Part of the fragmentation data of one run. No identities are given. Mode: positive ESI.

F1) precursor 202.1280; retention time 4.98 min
158.0964 100
159.1004 11
172.1124 27
173.1164 4

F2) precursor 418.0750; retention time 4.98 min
149.0233 100
204.9816 36
207.0650 68
208.0657 10
263.0175 18
263.0288 21
265.1102 16
289.1016 10
317.0372 19
321.0649 21

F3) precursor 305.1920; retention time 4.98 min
81.0451 4
95.0620 9
112.1157 5
123.0555 100
124.0596 4
141.0684 45
157.1226 4
205.1351 28
223.1445 88
224.1486 12

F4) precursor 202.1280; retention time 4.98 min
158.0963 100
159.1002 9
172.1121 26
173.1169 4

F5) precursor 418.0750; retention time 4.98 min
149.0251 100
204.9810 36
204.9920 17
207.0684 73
208.0682 14
258.9897 15
263.0175 11
263.0270 36
317.0349 11
321.0625 16

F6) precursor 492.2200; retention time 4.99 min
89.0602 100
133.0844 71
133.0928 58
149.0246 72
177.1146 21
193.0511 63
207.0673 48
277.9858 20
278.9954 21
374.0944 14

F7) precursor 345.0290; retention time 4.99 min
99.0101 9
149.0255 100
157.0507 21
164.0391 10
181.0581 8
205.1226 41
207.0666 30
219.0779 8
263.1385 25
264.1609 14

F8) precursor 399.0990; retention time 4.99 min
121.0314 3
149.0234 100
150.0300 4
174.0550 34
175.0453 2
175.0609 2
189.0551 12
207.0656 94
208.0704 11
265.1103 18

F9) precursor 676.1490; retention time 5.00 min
149.0270 2
162.0376 63
163.0390 3
207.0659 28
324.0932 10
353.0809 100
354.0814 11
354.0927 4

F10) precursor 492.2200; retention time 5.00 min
89.0599 61
133.0851 100
149.0227 45
177.1108 19
193.0517 31
207.0628 29
207.0698 19
220.9574 34
279.0080 19
450.8563 24

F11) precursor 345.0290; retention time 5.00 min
99.0080 23
149.0246 100
171.0085 9
205.1228 25
207.0718 15
229.0449 23
246.1564 8
263.1435 23
264.1686 16
283.1233 8

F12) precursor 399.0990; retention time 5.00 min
149.0248 100
150.0258 6
159.0347 3
174.0565 34
175.0369 5
189.0533 9
189.0655 3
207.0657 96
208.0721 11
265.1073 16

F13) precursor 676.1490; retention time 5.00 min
149.0233 2
162.0379 66
163.0413 3
207.0670 28
324.0900 7
353.0798 100
354.0816 10
354.0948 3

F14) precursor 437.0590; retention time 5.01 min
112.1137 25
121.0328 14
147.0281 14
205.0483 18
207.0654 23
245.0437 20
254.2107 100
265.1179 16
390.2094 17
420.2605 15

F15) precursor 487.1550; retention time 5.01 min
149.0223 2
207.0665 2
215.0558 4
215.0960 4
273.0940 100
274.0946 5
274.1072 2
371.0985 3
429.2223 4

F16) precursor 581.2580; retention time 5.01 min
172.1468 27
207.0666 58
210.1553 28
372.7395 42
433.2038 100
433.2231 27
479.1631 42
500.8985 28
523.2791 43
541.1298 27

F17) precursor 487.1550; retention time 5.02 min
207.0605 2
215.0523 2
237.0753 3
273.0956 100
274.0985 10
313.1211 2
416.2716 3
429.1327 3

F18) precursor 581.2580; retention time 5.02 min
112.1128 26
149.0175 25
207.0597 28
207.0660 56
342.2602 28
433.2018 100
486.1763 29
505.2334 25
523.2682 31
546.8030 30

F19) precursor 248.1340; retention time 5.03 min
98.0969 14
122.0977 16
136.0777 17
150.0914 72
150.1007 13
152.0371 17
160.0776 38
167.0473 23
178.0874 100
202.1612 11

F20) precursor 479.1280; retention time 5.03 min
123.0453 12
149.0229 32
149.0309 13
207.0584 17
207.0679 67
265.1082 27
305.1007 100
401.2712 14
421.1117 50
461.1786 14

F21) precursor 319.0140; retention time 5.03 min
138.0798 57
217.1190 52
219.1499 100
222.1588 51
236.9962 89
237.1067 79
237.1604 100
238.1065 83
238.1505 51
302.0970 67

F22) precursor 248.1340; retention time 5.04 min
98.0972 13
122.0969 11
136.0770 24
150.0916 58
152.0347 19
160.0751 37
160.1124 12
167.0473 51
176.1067 10
178.0887 100

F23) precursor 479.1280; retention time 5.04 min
149.0231 39
207.0673 68
265.1067 39
273.0959 11
305.1009 100
306.0988 12
331.1199 13
403.1046 12
421.1118 94
461.1682 9

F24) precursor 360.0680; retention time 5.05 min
110.9751 9
149.0247 100
204.9822 54
207.0655 49
213.0051 6
258.9940 23
262.1060 5
263.0249 10
278.1533 18
278.1783 5

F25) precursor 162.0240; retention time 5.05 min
65.0391 100
75.0236 29
91.0551 18
93.0395 11
101.0414 9
103.0188 10
118.0697 11
121.0308 43
128.0578 10
129.0586 12

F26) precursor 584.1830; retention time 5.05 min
204.9805 7
206.0227 9
207.0690 9
235.0449 9
263.0238 10
264.0640 40
265.1073 16
281.0337 8
302.0911 100
487.0917 8

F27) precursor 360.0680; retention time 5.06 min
121.0258 9
149.0240 100
149.0331 19
150.0284 11
204.9812 65
207.0664 41
258.9946 28
263.0251 10
278.1567 8
317.0363 9

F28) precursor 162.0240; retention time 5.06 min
65.0391 100
75.0242 25
77.0414 7
91.0549 11
101.0423 7
117.0584 14
118.0634 8
121.0287 30
128.0510 24
131.0695 7

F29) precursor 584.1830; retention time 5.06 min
204.9820 12
206.0238 11
207.0668 13
235.0442 8
264.0639 33
265.1095 20
281.0354 9
302.0913 100
443.1458 16
487.0917 6

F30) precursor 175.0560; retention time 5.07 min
105.0588 30
116.0506 19
117.0582 67
121.0656 13
130.0666 10
132.0673 16
132.0777 6
133.0522 100
148.0749 32
160.0658 7

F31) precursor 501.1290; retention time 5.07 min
149.0241 32
167.0333 14
204.9841 14
207.0658 100
263.0269 25
265.1074 22
321.0671 14
361.0250 26
419.0674 13
437.0774 19

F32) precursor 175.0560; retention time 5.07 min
104.0492 11
105.0579 30
116.0500 12
117.0572 62
121.0701 8
131.0610 7
132.0687 13
133.0522 100
148.0756 29
160.0630 11

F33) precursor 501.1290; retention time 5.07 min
149.0223 30
149.0312 14
167.0324 13
167.0413 12
204.9811 16
207.0660 100
263.0238 25
361.0230 27
419.0622 13
437.0784 18

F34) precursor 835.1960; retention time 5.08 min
361.0253 25
362.0285 3
437.0768 100
438.0833 11
553.0867 2
553.1100 3
661.1479 2
817.1907 10
818.1940 4
835.1994 44

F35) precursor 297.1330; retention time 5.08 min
95.0876 8
113.0173 26
113.0247 6
155.0528 7
169.0796 8
179.0646 4
197.0757 75
198.0784 8
215.0861 100
216.0880 8

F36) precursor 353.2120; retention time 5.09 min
99.0479 100
100.1141 94
114.0912 35
137.0298 45
155.0349 71
156.1024 73
168.0299 58
254.1263 55
255.0816 63
296.1476 60

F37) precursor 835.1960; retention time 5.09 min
361.0242 21
362.0295 2
437.0764 100
438.0783 11
438.0984 2
553.0936 3
817.1906 11
818.1942 2
835.1960 50

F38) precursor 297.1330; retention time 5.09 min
95.0850 8
113.0173 22
113.0243 7
155.0535 13
169.0806 5
179.0668 7
197.0747 68
215.0849 100
216.0852 7
216.0963 6

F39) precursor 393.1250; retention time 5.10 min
215.0539 83
219.0976 19
219.1106 11
273.0947 100
289.1063 40
312.1082 9
312.1242 9
312.1360 8
335.0994 22
335.1152 61

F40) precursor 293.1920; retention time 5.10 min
100.0397 80
100.0503 27
112.0395 43
112.1096 100
112.1176 91
129.0630 51
129.0705 73
167.0109 24
211.0034 25
211.1416 87

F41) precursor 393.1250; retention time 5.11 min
149.0258 15
215.0535 100
219.0936 17
219.1032 22
273.0945 96
274.1004 19
274.1644 13
289.1098 61
312.1241 25
335.1111 100

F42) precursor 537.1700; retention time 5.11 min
133.0924 6
140.0706 8
149.0252 7
207.0666 11
229.0479 9
265.1107 5
289.1379 100
290.1353 7
464.2895 4
537.1713 3

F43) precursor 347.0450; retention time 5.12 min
149.0243 100
150.0249 6
171.0055 26
171.0173 4
207.0669 40
221.1248 6
229.0472 16
229.0602 5
265.1226 5
265.1536 11

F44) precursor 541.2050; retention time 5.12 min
393.2097 100
394.2143 11
396.3230 2

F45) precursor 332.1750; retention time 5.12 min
83.0859 10
98.0253 100
116.0345 30
156.0668 8
180.1006 23
180.1114 9
198.1099 9
204.9817 28
238.1452 46
300.1182 8

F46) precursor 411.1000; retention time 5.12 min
124.0403 12
149.0251 30
157.0488 65
197.0430 79
207.0679 37
215.0923 71
237.0740 100
237.0875 19
255.0836 12
353.0835 12

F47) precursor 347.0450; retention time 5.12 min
139.0472 3
149.0229 100
150.0274 4
171.0056 20
207.0651 36
208.0720 6
221.1297 9
229.0489 23
265.1123 4
265.1580 5

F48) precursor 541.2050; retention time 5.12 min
114.0924 2
393.2093 100
394.2144 8
397.3124 2

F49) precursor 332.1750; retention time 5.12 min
98.0244 100
113.0590 14
116.0320 18
116.0373 18
156.0647 16
180.1018 14
198.1154 20
204.9808 38
238.1469 77
300.1178 12

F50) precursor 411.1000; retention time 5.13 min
149.0248 34
157.0515 46
197.0433 67
206.1182 17
207.0648 32
207.0751 12
215.0918 73
216.0970 9
237.0728 100
353.0839 13

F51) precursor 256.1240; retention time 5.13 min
83.0874 6
111.0437 7
129.0567 2
133.0515 7
148.0763 44
160.0643 22
175.0873 100

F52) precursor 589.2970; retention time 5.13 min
89.0604 12
207.0644 17
357.0181 100
358.0174 9
393.0966 21
415.0606 12
437.0824 53
455.0894 36
455.1139 12
456.1059 10

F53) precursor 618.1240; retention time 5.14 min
149.0256 8
207.0693 5
233.9623 4
294.1282 4
341.9831 8
385.9724 100
386.9768 16
400.0249 27
401.0270 8
444.0132 7

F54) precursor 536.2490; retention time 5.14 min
89.0611 43
133.0879 100
149.0231 22
149.0302 11
177.1132 26
193.0502 33
207.0640 17
229.0487 9
421.1161 10
470.2623 11

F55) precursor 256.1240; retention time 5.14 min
83.0894 3
111.0433 2
133.0535 9
148.0759 49
157.0484 2
160.0634 24
175.0870 100

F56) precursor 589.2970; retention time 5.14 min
133.0864 18
149.0223 15
207.0731 12
357.0197 100
357.0346 27
415.0608 12
437.0815 76
438.0881 19
455.0695 14
455.0941 58

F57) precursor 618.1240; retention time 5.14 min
149.0273 9
277.9988 7
341.9824 7
385.9729 100
386.9775 14
400.0264 37
401.0210 4
426.0074 4
444.0179 5
445.0218 4

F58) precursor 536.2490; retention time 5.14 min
89.0595 65
133.0856 100
133.0959 35
149.0214 32
193.0456 34
193.0560 49
207.0671 32
229.0488 26
371.2185 24
421.1092 26

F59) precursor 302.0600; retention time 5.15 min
139.0528 29
152.9968 11
163.0505 100
178.1265 11
203.1211 25
220.1513 13
220.9557 22
221.1292 47
245.1229 41
245.1353 48

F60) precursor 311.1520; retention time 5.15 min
129.0452 37
130.0499 84
166.0757 22
189.0045 100
211.0874 19
212.1301 22
229.0996 45
230.1502 26
237.1165 25
294.1950 21

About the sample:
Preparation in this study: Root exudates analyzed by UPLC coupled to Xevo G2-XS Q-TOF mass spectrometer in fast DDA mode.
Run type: pooled QC
Dataset: CoverCrop RootExudates LCMS/MS DDA
Accession: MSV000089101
